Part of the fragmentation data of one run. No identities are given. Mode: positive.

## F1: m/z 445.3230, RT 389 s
strong (>30%): 93.071 105.073 107.091 129.075 131.088 143.092 145.106 157.106 169.106 183.122

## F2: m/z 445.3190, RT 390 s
strong (>30%): 91.058 93.075 95.088 105.073 107.089 131.090 143.088 145.108 157.107 169.105

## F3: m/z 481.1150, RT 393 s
strong (>30%): 376.071
medium (5-30%): 252.963 291.974 292.983 293.988 305.992 334.021 377.073 378.066
weak (<5%): 320.007

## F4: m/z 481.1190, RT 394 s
strong (>30%): 376.072
medium (5-30%): 252.962 291.976 292.983 293.987 305.992 334.021 377.074 378.069
weak (<5%): 307.001

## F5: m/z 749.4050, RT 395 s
strong (>30%): 303.078
medium (5-30%): 105.073 301.062 304.080 469.319 471.332 749.395
weak (<5%): 93.073 285.067 470.324

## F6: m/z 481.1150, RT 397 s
strong (>30%): 376.071
medium (5-30%): 251.952 252.963 291.975 292.984 293.986 305.992 334.024 377.072 378.068

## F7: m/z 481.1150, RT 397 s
strong (>30%): 376.069
medium (5-30%): 252.962 291.973 292.981 293.988 305.988 334.023 377.071 378.068
weak (<5%): 320.004

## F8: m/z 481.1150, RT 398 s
strong (>30%): 292.982 376.072
medium (5-30%): 251.956 252.961 291.976 293.989 305.992 306.994 377.072 378.069

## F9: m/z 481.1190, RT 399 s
strong (>30%): 376.070
medium (5-30%): 252.962 291.975 292.983 293.987 294.982 305.990 320.003 377.072 378.073

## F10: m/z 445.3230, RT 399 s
strong (>30%): 93.074 105.074 119.090 131.089 145.107 155.093 157.104 159.127 171.123 183.122

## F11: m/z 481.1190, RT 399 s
strong (>30%): 292.984 376.071
medium (5-30%): 252.963 291.975 293.985 305.992 320.004 334.020 377.071 378.073

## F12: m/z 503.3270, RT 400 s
strong (>30%): 503.323
medium (5-30%): 122.957 272.180 365.948 407.794 414.848 416.064 417.070 418.082 461.312

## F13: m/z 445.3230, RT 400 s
strong (>30%): 91.058 93.075 105.074 107.089 119.088 131.090 133.105 143.091 145.106 157.106

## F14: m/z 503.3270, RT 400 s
strong (>30%): 503.332
medium (5-30%): 86.103 105.069 109.108 143.035 263.187 297.257 379.232 389.270 416.073

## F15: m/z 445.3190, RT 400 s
strong (>30%): 91.058 93.075 105.074 131.088 133.108 143.090 145.107 159.123 195.122 209.141

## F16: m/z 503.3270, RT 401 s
strong (>30%): 503.326
medium (5-30%): 91.058 247.111 277.876 383.179 389.249 408.739 427.797 459.328 485.321

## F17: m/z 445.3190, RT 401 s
strong (>30%): 81.074 91.059 93.075 105.074 107.091 119.088 131.090 143.090 145.105 171.122

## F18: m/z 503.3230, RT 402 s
strong (>30%): 503.330
medium (5-30%): 79.065 121.065 133.105 389.250 417.334 427.084 459.349 461.331 463.349

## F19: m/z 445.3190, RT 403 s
strong (>30%): 91.059 105.075 119.089 131.091 143.091 145.107 147.124 157.109 181.106 183.121

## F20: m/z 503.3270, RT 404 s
strong (>30%): 459.343 460.351 503.327
medium (5-30%): 86.101 164.935 195.123 209.102 310.185 424.347 459.278

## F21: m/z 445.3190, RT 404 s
strong (>30%): 91.057 105.074 117.074 119.091 128.065 133.104 143.093 145.107 147.120 183.123

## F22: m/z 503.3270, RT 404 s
strong (>30%): 459.339
medium (5-30%): 460.342 461.326 503.321
weak (<5%): 250.154 272.106 362.266 400.744 427.781 441.325

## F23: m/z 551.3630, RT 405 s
strong (>30%): 551.370
medium (5-30%): 465.258
weak (<5%): 127.036 186.088 199.108 243.134 287.155 425.223 466.266 479.260

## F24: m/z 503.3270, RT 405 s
strong (>30%): 459.340 460.342 503.328
medium (5-30%): 121.068 132.993 147.046 254.130 389.260 461.313 485.311

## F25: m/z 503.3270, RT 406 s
strong (>30%): 459.331 503.321
medium (5-30%): 147.050 195.115 416.067 441.331 459.387 460.334 461.346
weak (<5%): 487.280

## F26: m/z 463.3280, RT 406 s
strong (>30%): 91.058 93.077 105.074 119.089 131.091 143.091 145.107 157.107 183.124 199.152

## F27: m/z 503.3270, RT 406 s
strong (>30%): 459.335
medium (5-30%): 86.100 169.097 389.270 403.117 441.327 445.324 460.336 503.325
weak (<5%): 396.845

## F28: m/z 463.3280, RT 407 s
strong (>30%): 91.057 93.074 105.074 119.091 131.089 133.105 143.092 169.109 171.123 463.326

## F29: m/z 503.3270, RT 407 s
strong (>30%): 459.331
medium (5-30%): 134.030 155.071 199.187 215.049 299.814 300.212 417.280 426.818 460.341

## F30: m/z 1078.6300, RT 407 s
strong (>30%): 1014.635 1015.635
medium (5-30%): 1016.633 1078.635
weak (<5%): 677.408 770.448 901.546 944.533
